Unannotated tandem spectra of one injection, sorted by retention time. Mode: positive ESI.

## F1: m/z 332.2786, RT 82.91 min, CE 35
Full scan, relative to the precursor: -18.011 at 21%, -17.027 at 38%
++++, over 50%:
315.051, 300.989, 296.996, 223.180
+++, 20 to 50%:
314.031, 279.316, 283.106, 149.192, 304.239
++, 5 to 20%:
256.282, 196.930, 210.986, 291.085, 247.897

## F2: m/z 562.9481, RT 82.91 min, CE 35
++++, over 50%:
236.754, 514.472, 525.515, 544.395, 475.177, 545.330, 420.423, 183.061, 497.905
+++, 20 to 50%:
419.218, 397.245, 485.282, 377.277, 527.243

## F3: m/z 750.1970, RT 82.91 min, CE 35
++++, over 50%:
732.604, 337.304, 659.072, 693.046, 731.578, 439.200
+++, 20 to 50%:
545.100, 696.270, 573.163, 318.993, 677.388
++, 5 to 20%:
691.414, 350.065, 726.858

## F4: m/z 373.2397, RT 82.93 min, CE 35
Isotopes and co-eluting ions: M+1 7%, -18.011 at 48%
++++, over 50%:
355.118, 279.237
++, 5 to 20%:
265.288, 327.245, 281.345, 156.999, 311.365, 363.938, 312.296
+, up to 5%:
355.998

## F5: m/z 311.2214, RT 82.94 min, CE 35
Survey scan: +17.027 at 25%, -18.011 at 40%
++++, over 50%:
293.126
++, 5 to 20%:
275.244, 253.136, 251.247

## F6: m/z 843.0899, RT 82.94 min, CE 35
++++, over 50%:
824.836
+++, 20 to 50%:
516.265, 798.698, 828.662, 823.929
++, 5 to 20%:
525.817, 831.592, 692.477, 777.946

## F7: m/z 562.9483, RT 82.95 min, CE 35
++++, over 50%:
544.144
+++, 20 to 50%:
472.848, 509.501, 293.304, 527.112, 517.268, 531.208, 526.233, 195.017, 455.281, 446.352, 492.390, 271.043, 538.837

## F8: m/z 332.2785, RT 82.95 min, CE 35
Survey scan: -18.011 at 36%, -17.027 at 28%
++++, over 50%:
315.059, 279.321, 314.145
++, 5 to 20%:
169.172, 313.070, 283.035, 151.020, 217.205, 290.885, 221.237, 198.835, 252.066, 275.160, 220.181

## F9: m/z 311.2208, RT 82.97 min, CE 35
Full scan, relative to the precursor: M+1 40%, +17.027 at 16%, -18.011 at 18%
++++, over 50%:
293.168
++, 5 to 20%:
275.299, 253.088
+, up to 5%:
224.961

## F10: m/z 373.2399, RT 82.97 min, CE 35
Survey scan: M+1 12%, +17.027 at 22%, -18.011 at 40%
++++, over 50%:
355.282, 279.298
++, 5 to 20%:
187.072, 311.295, 265.147, 337.330, 327.181, 273.323, 281.110, 329.154
+, up to 5%:
269.258, 281.725, 364.132

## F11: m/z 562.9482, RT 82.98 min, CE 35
++++, over 50%:
545.768, 481.167
+++, 20 to 50%:
453.180, 449.518, 503.605, 447.389, 405.142
++, 5 to 20%:
535.553, 517.396, 540.743, 343.191, 527.422, 292.253

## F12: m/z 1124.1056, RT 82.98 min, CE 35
++++, over 50%:
1046.784, 971.503, 645.895
+++, 20 to 50%:
380.449, 1015.682, 892.600
++, 5 to 20%:
878.436

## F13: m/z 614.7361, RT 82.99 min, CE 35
++++, over 50%:
597.292
+++, 20 to 50%:
522.706, 505.616, 577.959, 527.380, 574.125
++, 5 to 20%:
480.349, 545.089, 286.248, 556.829, 564.693, 339.382, 579.256, 567.768

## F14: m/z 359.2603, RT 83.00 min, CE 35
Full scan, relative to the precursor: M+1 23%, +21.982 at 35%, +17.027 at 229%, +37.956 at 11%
++++, over 50%:
341.219
++, 5 to 20%:
251.281
+, up to 5%:
323.298, 265.252, 247.270

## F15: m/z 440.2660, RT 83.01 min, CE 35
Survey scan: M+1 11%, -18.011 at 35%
++++, over 50%:
422.261
+++, 20 to 50%:
423.279, 208.955, 353.325
++, 5 to 20%:
386.322, 404.875, 203.165, 421.289, 297.241, 176.797, 276.946, 366.207, 263.246, 393.818

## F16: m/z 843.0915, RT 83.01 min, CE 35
++++, over 50%:
824.645, 673.179, 779.202, 600.436
+++, 20 to 50%:
714.502, 379.378, 775.562
++, 5 to 20%:
450.189, 654.210, 711.513, 789.752

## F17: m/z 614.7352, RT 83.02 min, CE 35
++++, over 50%:
555.663, 339.343, 300.065, 487.866, 467.479, 519.130, 595.047
+++, 20 to 50%:
564.972, 564.034, 319.916, 582.301, 361.200, 384.151, 578.882

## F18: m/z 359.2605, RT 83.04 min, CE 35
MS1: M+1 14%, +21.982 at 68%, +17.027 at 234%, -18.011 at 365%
++++, over 50%:
341.220
+++, 20 to 50%:
251.155
++, 5 to 20%:
265.324, 323.317, 247.119

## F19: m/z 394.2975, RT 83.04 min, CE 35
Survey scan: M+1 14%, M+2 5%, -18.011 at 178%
++++, over 50%:
377.146, 341.294
+++, 20 to 50%:
376.014
++, 5 to 20%:
270.875, 359.151, 323.268, 300.307, 193.243, 253.176, 210.931, 345.387

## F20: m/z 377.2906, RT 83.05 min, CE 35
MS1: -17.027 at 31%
++++, over 50%:
342.200, 359.681
+++, 20 to 50%:
158.822, 341.241, 251.001
++, 5 to 20%:
303.208, 360.386, 356.011, 334.108, 312.113, 226.819, 231.005, 223.224, 324.194

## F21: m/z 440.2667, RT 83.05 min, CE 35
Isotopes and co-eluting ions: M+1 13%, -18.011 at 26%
++++, over 50%:
422.204
++, 5 to 20%:
340.409, 268.764, 213.086, 217.181, 179.090, 294.923

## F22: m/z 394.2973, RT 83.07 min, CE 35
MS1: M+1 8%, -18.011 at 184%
++++, over 50%:
341.298, 377.122, 376.161, 271.103
+++, 20 to 50%:
323.032, 187.044, 241.967
++, 5 to 20%:
282.237, 229.113, 151.881, 336.224, 302.231, 156.154, 348.283

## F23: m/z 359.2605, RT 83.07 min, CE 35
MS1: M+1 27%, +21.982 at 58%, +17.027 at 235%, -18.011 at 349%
++++, over 50%:
341.301
++, 5 to 20%:
251.275, 340.686, 265.063

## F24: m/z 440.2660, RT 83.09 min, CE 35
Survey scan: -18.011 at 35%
++++, over 50%:
422.296, 423.329, 277.322
+++, 20 to 50%:
295.343, 379.878, 387.044, 421.455, 337.176, 398.975, 369.304, 330.058, 175.029, 169.154
++, 5 to 20%:
405.213

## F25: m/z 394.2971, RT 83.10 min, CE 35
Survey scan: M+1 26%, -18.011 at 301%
++++, over 50%:
341.314, 271.065, 351.150
+++, 20 to 50%:
193.238, 344.729, 340.257
++, 5 to 20%:
362.787, 169.170, 323.209, 293.218, 353.344, 147.062, 377.353, 338.997

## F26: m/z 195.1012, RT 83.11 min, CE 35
++++, over 50%:
166.999

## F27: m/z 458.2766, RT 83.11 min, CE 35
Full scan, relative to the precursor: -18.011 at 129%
++++, over 50%:
439.910
+++, 20 to 50%:
412.325, 283.089, 421.775, 417.314, 422.459
++, 5 to 20%:
423.248, 427.683, 264.060, 408.163, 355.427, 137.034, 179.142, 248.157

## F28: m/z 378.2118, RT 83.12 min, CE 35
++++, over 50%:
361.174, 360.167
+++, 20 to 50%:
342.844, 369.202, 248.266
++, 5 to 20%:
331.132, 137.154, 207.222, 309.104, 224.074, 288.773, 308.138, 353.702, 347.213

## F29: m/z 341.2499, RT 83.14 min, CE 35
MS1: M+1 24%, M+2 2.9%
++++, over 50%:
324.303
++, 5 to 20%:
323.394, 293.031

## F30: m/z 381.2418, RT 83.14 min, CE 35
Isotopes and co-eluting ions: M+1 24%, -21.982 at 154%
++++, over 50%:
363.306
++, 5 to 20%:
207.152, 293.213, 364.160
+, up to 5%:
239.301, 279.145, 297.130

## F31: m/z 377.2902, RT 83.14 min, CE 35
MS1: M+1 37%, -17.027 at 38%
++++, over 50%:
342.023, 358.995, 342.709
+++, 20 to 50%:
360.305
++, 5 to 20%:
195.217, 295.936, 331.101, 336.026, 293.072, 288.891, 245.928, 113.079, 196.869, 237.184

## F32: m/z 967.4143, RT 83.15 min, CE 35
++++, over 50%:
913.235, 772.330, 487.320, 894.558, 651.140
+++, 20 to 50%:
311.758, 662.703, 851.569, 903.257

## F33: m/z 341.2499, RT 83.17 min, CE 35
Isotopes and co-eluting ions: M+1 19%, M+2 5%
++++, over 50%:
324.259
++, 5 to 20%:
293.162
+, up to 5%:
248.159

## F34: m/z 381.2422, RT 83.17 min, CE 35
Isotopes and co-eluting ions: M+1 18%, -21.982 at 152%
++++, over 50%:
363.312
++, 5 to 20%:
340.142

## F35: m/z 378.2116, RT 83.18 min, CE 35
++++, over 50%:
360.791, 342.755
+++, 20 to 50%:
369.125, 361.411, 213.258, 141.123, 347.057, 278.048
++, 5 to 20%:
257.814, 304.231, 369.956, 197.072, 222.768, 341.657

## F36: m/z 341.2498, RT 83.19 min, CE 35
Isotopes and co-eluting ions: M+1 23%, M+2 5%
++++, over 50%:
325.250
++, 5 to 20%:
307.318

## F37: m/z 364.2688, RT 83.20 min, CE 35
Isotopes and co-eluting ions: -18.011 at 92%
++++, over 50%:
346.369, 347.164
+++, 20 to 50%:
328.987, 304.006, 213.053, 333.326, 195.021
++, 5 to 20%:
323.158, 305.313, 318.672, 355.945, 275.976, 131.036, 157.154

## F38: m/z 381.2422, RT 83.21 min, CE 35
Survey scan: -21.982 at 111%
++++, over 50%:
363.221
++, 5 to 20%:
335.314
+, up to 5%:
344.710

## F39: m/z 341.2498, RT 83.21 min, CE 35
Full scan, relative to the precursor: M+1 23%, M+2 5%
++++, over 50%:
324.299
+++, 20 to 50%:
323.392
++, 5 to 20%:
293.178, 311.176

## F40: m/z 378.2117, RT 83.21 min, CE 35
++++, over 50%:
360.275, 361.138
+++, 20 to 50%:
288.897, 331.694, 343.363
++, 5 to 20%:
231.184, 122.986, 248.004, 176.994, 192.221, 115.080, 328.925, 262.320, 317.190

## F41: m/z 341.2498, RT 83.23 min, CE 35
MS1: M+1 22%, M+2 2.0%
++++, over 50%:
323.251

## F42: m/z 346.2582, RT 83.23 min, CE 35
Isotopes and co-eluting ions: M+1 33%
++++, over 50%:
328.929, 328.056, 275.224
+++, 20 to 50%:
279.194, 149.055, 197.093, 251.063
++, 5 to 20%:
293.154, 211.099, 253.307, 223.248, 304.830, 331.039, 195.179

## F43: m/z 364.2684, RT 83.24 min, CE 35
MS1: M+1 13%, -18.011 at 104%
++++, over 50%:
328.834, 345.988
+++, 20 to 50%:
293.157, 323.008, 347.310
++, 5 to 20%:
264.236, 301.165, 333.182, 237.151, 317.774, 151.040, 169.163, 110.941, 262.166

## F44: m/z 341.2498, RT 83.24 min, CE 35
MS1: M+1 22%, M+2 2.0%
++++, over 50%:
325.343
++, 5 to 20%:
307.288

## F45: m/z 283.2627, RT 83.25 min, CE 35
++++, over 50%:
265.195
+++, 20 to 50%:
247.301
++, 5 to 20%:
225.047, 241.161, 149.000, 122.997, 169.100, 120.993
+, up to 5%:
125.048, 101.060, 239.224

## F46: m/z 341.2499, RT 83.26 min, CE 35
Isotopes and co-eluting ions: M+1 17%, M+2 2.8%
++++, over 50%:
323.340

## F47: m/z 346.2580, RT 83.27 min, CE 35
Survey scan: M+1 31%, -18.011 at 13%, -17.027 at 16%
++++, over 50%:
329.023, 328.109
+++, 20 to 50%:
310.948, 310.235, 293.130, 227.048, 252.991, 197.045, 275.167, 251.250
++, 5 to 20%:
169.146, 199.049, 179.213, 235.223

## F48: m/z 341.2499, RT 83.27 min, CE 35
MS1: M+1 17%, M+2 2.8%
++++, over 50%:
325.237
++, 5 to 20%:
324.200

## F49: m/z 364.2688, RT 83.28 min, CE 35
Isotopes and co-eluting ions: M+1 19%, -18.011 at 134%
++++, over 50%:
346.069, 277.069
+++, 20 to 50%:
346.975, 218.880, 323.164, 163.122
++, 5 to 20%:
328.201, 306.035, 337.183, 229.848, 157.139, 297.217, 235.158, 125.066

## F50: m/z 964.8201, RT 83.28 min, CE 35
++++, over 50%:
946.580, 921.405, 631.031
+++, 20 to 50%:
545.387, 572.057, 904.168, 944.441, 786.330, 553.114

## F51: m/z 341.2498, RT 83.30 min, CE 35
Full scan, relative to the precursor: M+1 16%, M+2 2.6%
++++, over 50%:
323.348

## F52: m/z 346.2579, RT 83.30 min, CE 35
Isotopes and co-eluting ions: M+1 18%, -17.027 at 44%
++++, over 50%:
328.324
+++, 20 to 50%:
310.169, 327.673, 293.250, 310.939, 279.281, 275.227
++, 5 to 20%:
329.174, 297.306, 234.994, 251.267, 337.655, 206.974, 226.969

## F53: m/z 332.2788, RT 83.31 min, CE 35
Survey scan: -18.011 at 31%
++++, over 50%:
314.354, 279.314
+++, 20 to 50%:
315.175, 282.706
++, 5 to 20%:
301.033, 261.164, 287.069, 297.300, 109.091, 137.049, 166.989, 138.959, 239.125, 222.912

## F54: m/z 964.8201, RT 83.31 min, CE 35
++++, over 50%:
946.998
+++, 20 to 50%:
329.361
++, 5 to 20%:
525.292

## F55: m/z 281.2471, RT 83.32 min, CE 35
++++, over 50%:
263.232, 245.210
++, 5 to 20%:
239.128, 183.135, 189.062, 135.053, 175.120, 223.217, 198.886, 211.134, 185.119, 122.834, 205.195, 197.081

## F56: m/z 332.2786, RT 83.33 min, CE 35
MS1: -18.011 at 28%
++++, over 50%:
315.203, 206.148, 181.197, 253.057, 297.053
+++, 20 to 50%:
300.692, 314.229, 223.263, 190.110, 265.329, 140.935, 239.092, 312.246
++, 5 to 20%:
136.046

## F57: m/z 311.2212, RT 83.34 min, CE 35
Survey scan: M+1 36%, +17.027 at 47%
++++, over 50%:
293.156
++, 5 to 20%:
253.107

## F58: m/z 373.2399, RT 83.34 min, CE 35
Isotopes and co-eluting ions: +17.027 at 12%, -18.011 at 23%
++++, over 50%:
355.426, 354.801
+++, 20 to 50%:
279.287, 337.221
++, 5 to 20%:
346.871, 363.794, 227.150, 196.993, 341.877, 243.308, 326.927, 157.077
+, up to 5%:
158.902, 169.011

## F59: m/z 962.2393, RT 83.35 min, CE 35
++++, over 50%:
902.060, 700.774, 812.693, 943.475
+++, 20 to 50%:
615.701, 802.064, 747.245, 326.107
++, 5 to 20%:
724.276

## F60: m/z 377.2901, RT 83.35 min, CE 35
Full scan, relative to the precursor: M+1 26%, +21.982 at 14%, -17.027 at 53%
++++, over 50%:
359.289, 360.304
+++, 20 to 50%:
342.361, 347.042, 159.008
++, 5 to 20%:
302.869, 341.756, 333.222, 212.978, 327.372, 316.681, 265.151, 335.286, 234.297

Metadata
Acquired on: LTQ-FT (Thermo Fisher Scientific)
Sample: blank injection
Study: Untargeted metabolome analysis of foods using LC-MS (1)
